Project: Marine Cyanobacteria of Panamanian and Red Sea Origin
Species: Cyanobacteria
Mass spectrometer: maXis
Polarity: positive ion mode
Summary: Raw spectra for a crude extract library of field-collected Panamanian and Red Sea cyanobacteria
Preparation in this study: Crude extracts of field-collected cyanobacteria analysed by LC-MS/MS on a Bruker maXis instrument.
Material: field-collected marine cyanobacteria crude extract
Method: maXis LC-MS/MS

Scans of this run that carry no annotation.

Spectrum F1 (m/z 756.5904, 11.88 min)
m/z 756.5845 (I 999)
m/z 754.6182 (I 196)
m/z 474.3883 (I 108)
m/z 753.6074 (I 97)
m/z 133.0838 (I 91)
m/z 408.2348 (I 90)
m/z 753.0052 (I 90)
m/z 309.1245 (I 89)
m/z 752.6123 (I 80)
m/z 485.2793 (I 75)
m/z 113.0778 (I 74)
m/z 619.5182 (I 74)
m/z 753.5453 (I 71)
m/z 153.1577 (I 70)
m/z 754.5331 (I 70)
m/z 105.0720 (I 66)
m/z 189.1649 (I 66)
m/z 279.1584 (I 66)
m/z 349.3230 (I 66)
m/z 133.0637 (I 65)
m/z 314.1296 (I 62)
m/z 366.2286 (I 56)
m/z 160.0754 (I 55)
m/z 323.2743 (I 51)
m/z 371.1524 (I 49)
m/z 512.5044 (I 49)
m/z 341.3400 (I 47)
m/z 714.5349 (I 47)
m/z 753.4067 (I 47)
m/z 208.0947 (I 46)
m/z 295.1305 (I 46)
m/z 321.1318 (I 44)
m/z 572.5052 (I 43)
m/z 740.5846 (I 43)

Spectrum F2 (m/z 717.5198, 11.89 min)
m/z 717.5110 (I 999)
m/z 715.5936 (I 29)
m/z 714.6097 (I 26)
m/z 714.5617 (I 25)
m/z 714.5100 (I 22)
m/z 713.5951 (I 22)
m/z 714.6672 (I 22)
m/z 713.6605 (I 20)
m/z 163.0543 (I 14)
m/z 715.5466 (I 13)
m/z 199.1654 (I 13)
m/z 514.5154 (I 12)
m/z 123.1169 (I 12)
m/z 126.0625 (I 12)
m/z 672.5855 (I 12)
m/z 713.5512 (I 11)
m/z 284.2626 (I 11)
m/z 715.1562 (I 10)
m/z 233.1555 (I 10)
m/z 607.3539 (I 9)
m/z 461.3568 (I 9)
m/z 534.2654 (I 9)
m/z 696.5331 (I 9)
m/z 165.0912 (I 9)
m/z 520.5032 (I 9)
m/z 588.4815 (I 9)
m/z 534.4806 (I 9)
m/z 146.1158 (I 8)
m/z 638.5455 (I 8)
m/z 701.5337 (I 8)

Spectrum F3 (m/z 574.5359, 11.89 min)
m/z 574.5290 (I 999)
m/z 572.5155 (I 990)
m/z 571.5017 (I 341)
m/z 105.0697 (I 228)
m/z 428.4281 (I 220)
m/z 144.0804 (I 208)
m/z 430.4414 (I 195)
m/z 431.4438 (I 146)
m/z 429.4304 (I 103)
m/z 504.4539 (I 99)
m/z 505.4616 (I 95)
m/z 572.4045 (I 83)
m/z 571.4251 (I 74)
m/z 571.3986 (I 71)
m/z 213.0781 (I 70)
m/z 468.4512 (I 68)
m/z 530.4913 (I 68)
m/z 109.1022 (I 62)
m/z 528.3749 (I 61)
m/z 398.3907 (I 60)
m/z 504.3062 (I 58)
m/z 454.4529 (I 57)
m/z 145.0813 (I 54)
m/z 502.4390 (I 54)
m/z 281.3068 (I 53)
m/z 402.2915 (I 53)
m/z 379.3941 (I 51)
m/z 171.1196 (I 49)
m/z 555.4021 (I 48)
m/z 117.0705 (I 46)
m/z 507.4162 (I 46)
m/z 453.4321 (I 45)
m/z 506.3253 (I 45)
m/z 225.2167 (I 44)
m/z 165.0959 (I 43)
m/z 167.0670 (I 43)

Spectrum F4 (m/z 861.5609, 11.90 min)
m/z 415.1762 (I 999)
m/z 527.3005 (I 644)
m/z 471.2384 (I 620)
m/z 749.4266 (I 549)
m/z 693.3651 (I 536)
m/z 528.3045 (I 288)
m/z 750.4293 (I 284)
m/z 416.1779 (I 268)
m/z 637.3013 (I 268)
m/z 694.3661 (I 257)
m/z 731.4172 (I 210)
m/z 675.3519 (I 171)
m/z 472.2420 (I 167)
m/z 861.5557 (I 165)
m/z 219.1726 (I 156)
m/z 563.2250 (I 156)
m/z 638.3021 (I 150)
m/z 163.1113 (I 149)
m/z 619.2853 (I 133)
m/z 149.0602 (I 131)
m/z 732.4172 (I 108)
m/z 695.3693 (I 95)
m/z 417.1799 (I 84)
m/z 751.4275 (I 80)
m/z 581.2354 (I 79)
m/z 529.3023 (I 68)
m/z 473.2441 (I 67)
m/z 676.3539 (I 64)
m/z 787.4830 (I 57)
m/z 859.6069 (I 57)
m/z 805.4983 (I 56)
m/z 365.1960 (I 55)
m/z 205.1210 (I 54)
m/z 582.2381 (I 54)
m/z 858.5302 (I 53)
m/z 583.3587 (I 53)

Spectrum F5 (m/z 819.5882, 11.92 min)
m/z 819.5787 (I 999)
m/z 816.6119 (I 69)
m/z 817.6528 (I 63)
m/z 816.6548 (I 59)
m/z 146.1192 (I 44)
m/z 815.6243 (I 36)
m/z 175.1349 (I 35)
m/z 816.4099 (I 33)
m/z 817.5617 (I 33)
m/z 816.4832 (I 30)
m/z 147.1203 (I 29)
m/z 214.1237 (I 28)
m/z 215.1088 (I 28)
m/z 816.7126 (I 28)
m/z 816.7520 (I 28)
m/z 488.3312 (I 28)
m/z 539.2673 (I 26)
m/z 300.2040 (I 25)
m/z 817.4971 (I 24)
m/z 658.5654 (I 21)
m/z 815.7195 (I 21)
m/z 817.1259 (I 21)

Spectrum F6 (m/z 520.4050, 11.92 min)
m/z 520.3975 (I 999)
m/z 250.1428 (I 362)
m/z 454.4413 (I 250)
m/z 452.4239 (I 213)
m/z 518.4717 (I 131)
m/z 278.1395 (I 116)
m/z 453.4266 (I 86)
m/z 191.1055 (I 82)
m/z 190.1226 (I 69)
m/z 149.0945 (I 66)
m/z 271.1578 (I 61)
m/z 209.1120 (I 59)
m/z 296.1505 (I 52)
m/z 408.2733 (I 48)
m/z 163.1114 (I 46)
m/z 406.3491 (I 44)
m/z 181.1214 (I 43)
m/z 450.4099 (I 39)
m/z 260.1290 (I 32)
m/z 148.1100 (I 30)
m/z 121.1023 (I 30)
m/z 230.1872 (I 29)
m/z 232.1341 (I 29)
m/z 474.4965 (I 28)
m/z 362.2697 (I 27)
m/z 257.2107 (I 26)
m/z 251.1487 (I 25)
m/z 120.0794 (I 24)
m/z 487.4194 (I 24)
m/z 297.1592 (I 24)
m/z 244.2165 (I 23)
m/z 250.2181 (I 23)
m/z 475.5158 (I 23)
m/z 396.3677 (I 22)
m/z 135.0694 (I 22)
m/z 150.1047 (I 22)

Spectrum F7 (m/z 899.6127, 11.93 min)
m/z 219.1739 (I 999)
m/z 899.6039 (I 635)
m/z 220.1809 (I 236)
m/z 896.6836 (I 91)
m/z 681.4358 (I 80)
m/z 146.1179 (I 67)
m/z 221.1824 (I 67)
m/z 455.3208 (I 50)
m/z 682.4568 (I 50)
m/z 884.3418 (I 48)
m/z 896.6096 (I 46)
m/z 717.4965 (I 45)
m/z 203.1466 (I 44)
m/z 895.5685 (I 44)
m/z 171.0776 (I 38)
m/z 895.7335 (I 38)
m/z 897.6990 (I 38)
m/z 897.5562 (I 37)
m/z 311.2954 (I 35)
m/z 830.5518 (I 34)
m/z 269.1497 (I 33)
m/z 283.2546 (I 32)
m/z 205.1155 (I 31)
m/z 881.5056 (I 31)

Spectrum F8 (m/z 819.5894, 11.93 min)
m/z 817.5780 (I 999)
m/z 539.2648 (I 586)
m/z 817.6685 (I 539)
m/z 815.7437 (I 446)
m/z 816.6281 (I 436)
m/z 117.0916 (I 361)
m/z 227.1738 (I 305)
m/z 322.3009 (I 300)
m/z 817.4566 (I 300)
m/z 122.0971 (I 286)
m/z 815.6246 (I 286)
m/z 538.2424 (I 230)
m/z 146.1177 (I 221)
m/z 815.4952 (I 216)
m/z 204.0906 (I 197)
m/z 540.2593 (I 197)
m/z 817.7846 (I 178)

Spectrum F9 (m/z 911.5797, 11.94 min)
m/z 911.5694 (I 999)
m/z 471.2339 (I 164)
m/z 749.4296 (I 155)
m/z 415.1738 (I 143)
m/z 657.3436 (I 108)
m/z 259.1691 (I 104)
m/z 527.2944 (I 83)
m/z 658.3503 (I 75)
m/z 311.2522 (I 48)
m/z 731.4165 (I 45)
m/z 908.5487 (I 45)
m/z 909.5973 (I 44)
m/z 749.5145 (I 42)
m/z 693.3594 (I 41)
m/z 908.6192 (I 38)
m/z 899.6155 (I 35)
m/z 583.3646 (I 33)
m/z 219.1769 (I 32)
m/z 312.2603 (I 32)
m/z 909.7192 (I 31)
m/z 365.1052 (I 30)
m/z 563.2357 (I 29)
m/z 495.3017 (I 28)
m/z 547.4606 (I 28)
m/z 548.4685 (I 28)
m/z 805.4910 (I 28)
m/z 675.3492 (I 27)
m/z 405.1297 (I 26)
m/z 751.5181 (I 26)
m/z 282.1478 (I 25)
m/z 151.1167 (I 24)
m/z 909.5266 (I 24)
m/z 650.4232 (I 23)
m/z 163.1387 (I 23)
m/z 659.3659 (I 19)
m/z 593.3502 (I 19)

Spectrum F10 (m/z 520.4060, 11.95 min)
m/z 520.3998 (I 999)
m/z 250.1441 (I 381)
m/z 452.4237 (I 312)
m/z 454.4395 (I 305)
m/z 278.1383 (I 199)
m/z 518.4735 (I 154)
m/z 453.4290 (I 113)
m/z 518.5432 (I 81)
m/z 517.5223 (I 77)
m/z 190.1240 (I 75)
m/z 209.1177 (I 73)
m/z 232.1313 (I 73)
m/z 191.1059 (I 72)
m/z 296.1449 (I 67)
m/z 105.0704 (I 66)
m/z 208.1237 (I 60)
m/z 251.1468 (I 59)
m/z 279.1402 (I 55)
m/z 408.2745 (I 51)
m/z 173.0967 (I 47)
m/z 517.3739 (I 47)
m/z 181.1273 (I 46)
m/z 149.0949 (I 46)
m/z 103.0512 (I 43)
m/z 370.3553 (I 42)
m/z 474.5006 (I 39)
m/z 450.4128 (I 39)
m/z 134.0949 (I 38)
m/z 416.4176 (I 37)
m/z 448.4339 (I 36)
m/z 193.1296 (I 34)
m/z 518.8021 (I 33)
m/z 437.2347 (I 32)
m/z 237.1059 (I 32)
m/z 178.9213 (I 30)
m/z 268.3046 (I 30)

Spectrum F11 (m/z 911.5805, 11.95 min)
m/z 911.5707 (I 999)
m/z 657.3487 (I 149)
m/z 471.2405 (I 66)
m/z 658.3497 (I 66)
m/z 749.4257 (I 64)
m/z 259.1685 (I 51)
m/z 908.6687 (I 50)
m/z 311.2583 (I 39)
m/z 908.5596 (I 38)
m/z 527.2961 (I 34)
m/z 907.7108 (I 32)
m/z 909.5773 (I 32)
m/z 749.5151 (I 31)
m/z 312.2606 (I 28)
m/z 55.9540 (I 28)
m/z 907.6419 (I 28)
m/z 169.1025 (I 28)
m/z 637.2822 (I 27)
m/z 313.2711 (I 26)
m/z 415.1801 (I 26)
m/z 135.1225 (I 25)
m/z 659.3531 (I 25)
m/z 412.7887 (I 25)
m/z 187.0780 (I 24)
m/z 117.0885 (I 24)
m/z 333.1119 (I 24)
m/z 351.0993 (I 23)
m/z 211.0877 (I 23)
m/z 909.7518 (I 22)
m/z 495.3065 (I 21)
m/z 750.5162 (I 20)
m/z 251.1002 (I 20)
m/z 548.4869 (I 19)
m/z 565.4843 (I 19)
m/z 163.1099 (I 18)
m/z 549.4714 (I 17)

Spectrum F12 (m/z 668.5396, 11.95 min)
m/z 668.5313 (I 999)
m/z 325.1631 (I 362)
m/z 665.5332 (I 292)
m/z 269.1019 (I 263)
m/z 251.0902 (I 261)
m/z 666.5629 (I 236)
m/z 666.5335 (I 208)
m/z 326.1642 (I 102)
m/z 233.0791 (I 89)
m/z 160.0751 (I 86)
m/z 205.0866 (I 86)
m/z 664.5328 (I 86)
m/z 437.2838 (I 83)
m/z 546.4740 (I 77)
m/z 382.2146 (I 75)
m/z 308.1521 (I 73)
m/z 177.0883 (I 68)
m/z 105.0718 (I 68)
m/z 270.1064 (I 66)
m/z 610.4562 (I 63)
m/z 244.1330 (I 59)
m/z 341.3346 (I 55)
m/z 611.4561 (I 53)
m/z 144.0781 (I 51)
m/z 262.1427 (I 50)
m/z 252.0901 (I 49)
m/z 309.1503 (I 49)
m/z 592.4509 (I 49)
m/z 522.4939 (I 48)
m/z 325.2746 (I 47)
m/z 206.0829 (I 43)
m/z 367.2589 (I 43)
m/z 664.6206 (I 43)
m/z 210.0779 (I 41)
m/z 157.1733 (I 41)
m/z 623.5048 (I 41)
